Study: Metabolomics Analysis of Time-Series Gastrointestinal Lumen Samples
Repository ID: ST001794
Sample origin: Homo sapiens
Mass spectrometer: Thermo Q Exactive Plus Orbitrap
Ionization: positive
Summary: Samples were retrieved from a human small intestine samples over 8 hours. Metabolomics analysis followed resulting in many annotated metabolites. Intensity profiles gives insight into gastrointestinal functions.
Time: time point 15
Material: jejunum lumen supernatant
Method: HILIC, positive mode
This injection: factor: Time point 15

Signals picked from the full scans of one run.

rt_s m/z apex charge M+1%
428 214.0359 3.9e5 - -
429 118.0865 2.6e6 - -
429 122.0636 4.6e5 - -
429 529.3148 2.9e5 - -
429 112.8960 6.0e5 - -
429 434.1899 2.5e5 - -
430 198.1131 3.2e5 - -
430 196.0240 2.6e5 - -
430 488.3090 3.5e5 1 34
430 214.1437 2.4e5 - -
431 77.0389 1.1e6 - -
431 475.1722 3.3e5 - -
431 526.2649 2.7e5 - -
432 102.1280 1.5e6 - -
432 72.0810 7.1e5 - -
432 405.2175 4.9e5 1 19
432 443.1736 4.5e5 - -
432 116.1073 9.2e5 - -
432 228.0871 6.8e5 - -
432 100.1123 5.6e5 - -
432 560.3082 2.3e5 - -
433 115.1233 1.3e6 - -
433 184.0973 4.5e5 - -
433 295.1662 4.2e5 1 19
434 113.1077 2.3e6 - -
434 767.3514 4.9e5 1 54
434 100.1123 6.4e5 - -
434 281.1504 2.5e5 - -
434 175.0719 2.5e5 - -
434 72.0809 7.1e5 - -
435 290.1177 4.8e5 - -
435 771.3825 2.9e5 - -
435 769.3666 2.5e5 1 52
435 400.1611 2.4e5 - -
435 245.0595 2.3e5 - -
435 115.1233 1.4e6 - -
436 88.0759 2.4e6 - -
436 432.2249 4.4e5 - -
436 210.1132 3.2e5 - -
436 245.0924 2.4e5 - -
